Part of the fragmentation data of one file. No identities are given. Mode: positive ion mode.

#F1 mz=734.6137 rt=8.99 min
|Peak m/z|Rel. Int.|
|---|---|
|184.0727|1.000|

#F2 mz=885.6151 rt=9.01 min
|Peak m/z|Rel. Int.|
|---|---|
|77.9151|0.141|
|81.9554|0.146|
|188.8904|0.139|
|196.9494|0.136|
|321.7339|0.152|
|354.1134|0.152|
|421.9515|0.189|
|475.0603|0.156|
|606.5544|0.682|
|607.5510|0.624|
|608.5556|1.000|
|794.7711|0.176|

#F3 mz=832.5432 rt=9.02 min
|Peak m/z|Rel. Int.|
|---|---|
|184.0726|1.000|
|734.5660|0.208|

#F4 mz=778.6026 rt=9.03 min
|Peak m/z|Rel. Int.|
|---|---|
|126.9458|0.041|
|184.0727|1.000|
|734.5640|0.208|

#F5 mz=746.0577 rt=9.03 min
|Peak m/z|Rel. Int.|
|---|---|
|184.0726|1.000|
|185.0763|0.110|

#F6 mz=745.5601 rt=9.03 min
|Peak m/z|Rel. Int.|
|---|---|
|184.0727|1.000|
|185.0764|0.122|

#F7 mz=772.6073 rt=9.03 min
|Peak m/z|Rel. Int.|
|---|---|
|184.0727|1.000|

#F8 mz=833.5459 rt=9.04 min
|Peak m/z|Rel. Int.|
|---|---|
|130.1212|0.057|
|184.0726|1.000|
|185.0766|0.083|
|185.8182|0.057|
|735.5681|0.192|
|770.9738|0.071|

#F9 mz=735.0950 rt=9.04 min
|Peak m/z|Rel. Int.|
|---|---|
|184.0728|1.000|
|185.0762|0.109|

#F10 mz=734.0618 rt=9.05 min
|Peak m/z|Rel. Int.|
|---|---|
|184.0727|1.000|

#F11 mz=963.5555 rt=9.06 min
|Peak m/z|Rel. Int.|
|---|---|
|277.6913|0.127|
|430.7765|0.152|
|489.0681|0.141|
|605.5481|1.000|
|606.6262|0.142|
|609.7685|0.122|
|625.9978|0.137|
|820.9234|0.145|

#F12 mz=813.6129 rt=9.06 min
|Peak m/z|Rel. Int.|
|---|---|
|110.0413|0.089|
|110.9355|0.099|
|184.0729|1.000|
|185.0754|0.204|
|186.0766|0.143|
|270.8710|0.116|
|354.7151|0.099|
|392.2347|0.101|

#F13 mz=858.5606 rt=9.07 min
|Peak m/z|Rel. Int.|
|---|---|
|184.0728|1.000|
|309.0361|0.044|
|358.2820|0.051|
|484.8753|0.047|
|546.8998|0.042|
|647.0317|0.053|
|760.5802|0.230|

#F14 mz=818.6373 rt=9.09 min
|Peak m/z|Rel. Int.|
|---|---|
|127.0256|0.044|
|138.8872|0.041|
|184.0729|1.000|
|760.5787|0.154|

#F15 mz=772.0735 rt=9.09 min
|Peak m/z|Rel. Int.|
|---|---|
|146.9812|0.048|
|184.0727|1.000|
|185.0760|0.055|

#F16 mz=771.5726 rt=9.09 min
|Peak m/z|Rel. Int.|
|---|---|
|146.9814|0.067|
|184.0727|1.000|
|185.0762|0.097|

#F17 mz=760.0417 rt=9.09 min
|Peak m/z|Rel. Int.|
|---|---|
|184.0728|1.000|

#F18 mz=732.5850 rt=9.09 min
|Peak m/z|Rel. Int.|
|---|---|
|184.0728|1.000|
|185.0761|0.092|
|732.5910|0.041|

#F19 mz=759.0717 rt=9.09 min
|Peak m/z|Rel. Int.|
|---|---|
|146.9812|0.096|
|184.0728|1.000|
|185.0760|0.068|
|400.7192|0.047|

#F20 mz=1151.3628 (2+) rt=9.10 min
|Peak m/z|Rel. Int.|
|---|---|
|182.1344|0.106|
|184.0725|1.000|
|243.7448|0.096|
|250.4326|0.108|
|285.9427|0.099|
|448.8575|0.124|
|454.4417|0.147|
|723.4969|0.327|
|724.5028|0.233|
|760.5884|0.400|
|782.5638|0.694|
|783.5729|0.444|
|976.7596|0.160|
|1521.1412|0.176|

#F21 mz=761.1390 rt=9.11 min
|Peak m/z|Rel. Int.|
|---|---|
|184.0728|1.000|
|185.0763|0.118|

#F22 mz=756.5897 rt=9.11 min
|Peak m/z|Rel. Int.|
|---|---|
|146.9811|0.063|
|156.8643|0.040|
|184.0727|1.000|
|185.0763|0.042|
|447.9058|0.046|
|573.4779|0.048|

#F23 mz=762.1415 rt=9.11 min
|Peak m/z|Rel. Int.|
|---|---|
|184.0727|1.000|
|185.0762|0.226|
|186.0769|0.079|

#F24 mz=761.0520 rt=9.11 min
|Peak m/z|Rel. Int.|
|---|---|
|184.0725|1.000|
|185.0760|0.084|

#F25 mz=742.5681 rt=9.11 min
|Peak m/z|Rel. Int.|
|---|---|
|69.6950|0.072|
|75.2096|0.076|
|93.2063|0.077|
|106.7190|0.084|
|184.0724|1.000|
|601.5150|0.279|
|676.3435|0.104|

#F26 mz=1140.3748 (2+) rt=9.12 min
|Peak m/z|Rel. Int.|
|---|---|
|184.0728|1.000|
|185.0764|0.040|
|760.5815|0.462|
|761.5837|0.280|
|1520.1500|0.138|
|1521.1599|0.292|
|1522.1636|0.070|

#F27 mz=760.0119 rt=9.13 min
|Peak m/z|Rel. Int.|
|---|---|
|184.0727|1.000|

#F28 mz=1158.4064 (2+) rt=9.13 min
|Peak m/z|Rel. Int.|
|---|---|
|184.0727|1.000|
|185.0755|0.083|
|760.5825|0.437|
|761.5853|0.398|
|762.5859|0.127|
|1520.1440|0.057|
|1521.1616|0.242|
|1522.1722|0.292|
|1523.1792|0.044|

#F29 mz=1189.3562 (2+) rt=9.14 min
|Peak m/z|Rel. Int.|
|---|---|
|184.0727|1.000|
|329.3003|0.045|
|437.8371|0.047|
|742.9329|0.059|
|760.5833|0.559|
|761.5819|0.254|
|899.8376|0.058|
|1001.9522|0.080|
|1520.1478|0.175|
|1521.1619|0.430|
|1522.2006|0.069|
|1941.7357|0.076|
|2072.5205|0.082|
|2256.3767|0.081|

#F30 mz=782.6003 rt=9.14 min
|Peak m/z|Rel. Int.|
|---|---|
|86.0961|0.233|
|146.9812|0.594|
|184.0727|1.000|
|577.5201|0.167|
|599.4993|0.552|
|723.4909|0.425|

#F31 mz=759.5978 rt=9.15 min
|Peak m/z|Rel. Int.|
|---|---|
|184.0728|1.000|

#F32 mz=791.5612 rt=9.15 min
|Peak m/z|Rel. Int.|
|---|---|
|605.5538|0.114|
|606.5517|1.000|

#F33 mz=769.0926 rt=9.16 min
|Peak m/z|Rel. Int.|
|---|---|
|184.0728|1.000|
|760.5818|0.115|

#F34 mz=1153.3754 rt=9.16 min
|Peak m/z|Rel. Int.|
|---|---|
|184.0727|1.000|
|760.5817|0.145|
|786.5908|0.088|

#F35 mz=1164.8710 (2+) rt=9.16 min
|Peak m/z|Rel. Int.|
|---|---|
|160.1503|0.210|
|181.5122|0.255|
|184.0724|1.000|
|225.8612|0.196|
|231.9407|0.219|
|244.9809|0.193|
|282.0060|0.216|
|464.8558|0.261|
|760.5822|0.522|
|791.5591|0.309|
|1280.2057|0.310|
|1353.9775|0.324|
|1525.2948|0.395|

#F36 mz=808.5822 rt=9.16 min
|Peak m/z|Rel. Int.|
|---|---|
|84.0335|0.188|
|86.0959|0.360|
|146.9814|0.712|
|184.0730|1.000|
|199.9309|0.220|
|237.9993|0.242|
|322.3723|0.236|
|516.7961|0.224|
|625.5123|0.695|
|643.0734|0.225|
|749.5009|0.705|
|808.5734|0.893|

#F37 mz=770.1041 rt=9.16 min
|Peak m/z|Rel. Int.|
|---|---|
|184.0727|1.000|
|185.0763|0.099|
|761.5837|0.057|

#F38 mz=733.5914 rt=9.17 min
|Peak m/z|Rel. Int.|
|---|---|
|184.0727|1.000|
|185.0758|0.119|
|733.5883|0.052|

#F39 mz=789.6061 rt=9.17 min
|Peak m/z|Rel. Int.|
|---|---|
|184.0728|1.000|
|185.0764|0.349|
|186.0771|0.248|
|789.6082|0.091|

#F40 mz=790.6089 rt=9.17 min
|Peak m/z|Rel. Int.|
|---|---|
|184.0728|0.059|
|605.5483|1.000|

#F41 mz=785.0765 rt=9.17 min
|Peak m/z|Rel. Int.|
|---|---|
|86.0961|0.117|
|146.9812|0.159|
|184.0728|1.000|
|185.0765|0.108|
|782.5538|0.048|

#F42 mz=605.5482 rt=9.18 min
|Peak m/z|Rel. Int.|
|---|---|
|78.5489|0.753|
|80.0993|0.784|
|91.2923|0.982|
|145.3611|0.731|
|147.4742|0.847|
|217.5368|0.824|
|428.5610|1.000|
|498.8634|0.941|

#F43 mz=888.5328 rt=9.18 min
|Peak m/z|Rel. Int.|
|---|---|
|74.8975|0.051|
|75.9442|0.049|
|102.8546|0.061|
|227.1431|0.061|
|574.5323|0.068|
|605.5472|1.000|

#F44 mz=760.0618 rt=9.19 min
|Peak m/z|Rel. Int.|
|---|---|
|184.0728|1.000|

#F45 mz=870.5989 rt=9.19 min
|Peak m/z|Rel. Int.|
|---|---|
|71.9998|0.066|
|109.0062|0.068|
|209.0518|0.081|
|593.5484|1.000|
|802.8904|0.092|

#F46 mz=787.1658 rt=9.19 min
|Peak m/z|Rel. Int.|
|---|---|
|184.0728|1.000|
|185.0763|0.119|

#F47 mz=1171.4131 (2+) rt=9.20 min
|Peak m/z|Rel. Int.|
|---|---|
|184.0726|1.000|
|185.0758|0.096|
|605.5482|0.222|
|606.5492|0.234|
|607.5548|0.114|
|665.8558|0.089|
|760.5850|0.221|
|761.5881|0.190|
|786.5974|0.091|
|1065.1426|0.115|
|1101.8052|0.100|
|1350.3761|0.116|
|1548.1741|0.133|
|2085.5945|0.112|

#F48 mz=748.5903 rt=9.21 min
|Peak m/z|Rel. Int.|
|---|---|
|157.9293|0.043|
|184.0728|1.000|
|517.5300|0.052|
|571.1757|0.048|
|672.6432|0.043|

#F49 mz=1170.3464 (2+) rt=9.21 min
|Peak m/z|Rel. Int.|
|---|---|
|184.0728|1.000|
|272.2669|0.058|
|289.7998|0.053|
|294.0367|0.065|
|605.5502|0.585|
|606.5560|0.219|
|608.4846|0.064|
|760.5815|0.272|
|761.5884|0.196|
|786.6042|0.110|
|1547.1677|0.138|
|1702.0294|0.089|

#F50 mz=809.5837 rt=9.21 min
|Peak m/z|Rel. Int.|
|---|---|
|86.0961|0.381|
|146.9811|1.000|
|184.0724|0.670|
|249.0249|0.102|
|257.2138|0.102|
|466.1111|0.124|
|601.6109|0.108|
|604.5332|0.236|
|625.5064|0.132|
|626.5143|0.968|
|627.2468|0.100|
|749.5007|0.146|
|750.5110|0.647|
|809.5795|0.918|

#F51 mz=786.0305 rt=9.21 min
|Peak m/z|Rel. Int.|
|---|---|
|184.0728|1.000|

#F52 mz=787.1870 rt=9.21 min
|Peak m/z|Rel. Int.|
|---|---|
|184.0728|1.000|
|185.0762|0.120|

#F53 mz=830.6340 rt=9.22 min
|Peak m/z|Rel. Int.|
|---|---|
|65.0485|0.040|
|66.0118|0.045|
|112.8870|0.048|
|184.0727|1.000|
|200.9221|0.050|
|241.9290|0.056|
|272.0172|0.049|
|463.2876|0.061|
|598.1457|0.061|
|786.5926|0.166|
|826.1964|0.055|

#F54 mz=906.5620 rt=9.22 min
|Peak m/z|Rel. Int.|
|---|---|
|169.8566|0.280|
|304.0820|0.240|
|560.7295|0.255|
|625.5107|0.325|
|749.5004|0.296|
|766.1314|0.335|
|778.3472|0.310|
|780.6713|0.279|
|782.8885|0.272|
|808.5709|1.000|

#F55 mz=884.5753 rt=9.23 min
|Peak m/z|Rel. Int.|
|---|---|
|184.0728|1.000|
|607.5515|0.060|
|786.6000|0.182|

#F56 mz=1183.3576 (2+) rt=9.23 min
|Peak m/z|Rel. Int.|
|---|---|
|184.0728|1.000|
|185.0760|0.065|
|195.0587|0.045|
|356.1689|0.047|
|447.1210|0.048|
|486.9643|0.050|
|605.5480|0.688|
|606.5494|0.330|
|707.7905|0.061|
|760.5803|0.097|
|786.5989|0.487|
|787.6008|0.294|
|788.5960|0.070|
|1547.1661|0.092|

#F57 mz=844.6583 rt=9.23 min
|Peak m/z|Rel. Int.|
|---|---|
|59.0641|0.061|
|66.9189|0.064|
|110.9134|0.092|
|184.0728|1.000|
|461.4637|0.077|
|555.8982|0.090|
|614.3408|0.083|
|664.9052|0.094|
|786.5999|0.177|

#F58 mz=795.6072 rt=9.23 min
|Peak m/z|Rel. Int.|
|---|---|
|184.0727|1.000|
|185.0761|0.071|
|786.6008|0.050|
|787.6044|0.055|

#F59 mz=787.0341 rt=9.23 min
|Peak m/z|Rel. Int.|
|---|---|
|184.0728|1.000|
|185.0763|0.045|

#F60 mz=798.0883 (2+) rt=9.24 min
|Peak m/z|Rel. Int.|
|---|---|
|146.9814|0.052|
|184.0728|1.000|
|185.0765|0.057|
|625.5151|0.083|
|626.5190|0.053|
|749.5042|0.096|
|750.5116|0.091|
|786.5981|0.114|
|787.6038|0.126|
|808.5795|0.192|
|809.5825|0.233|
|810.5831|0.040|

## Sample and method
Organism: Homo sapiens
Acquired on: Thermo Q Exactive Orbitrap
Study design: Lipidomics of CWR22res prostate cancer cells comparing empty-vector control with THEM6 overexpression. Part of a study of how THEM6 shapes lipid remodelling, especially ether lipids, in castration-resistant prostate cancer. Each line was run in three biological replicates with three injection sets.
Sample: extract: butanol-methanol 1:1; genotype: empty vector control; strain: CWR22res; material: prostate cancer cells; chromatography: Reversed phase; Acquity CSH C18 (100 x 2.1mm, 1.7um)
Title: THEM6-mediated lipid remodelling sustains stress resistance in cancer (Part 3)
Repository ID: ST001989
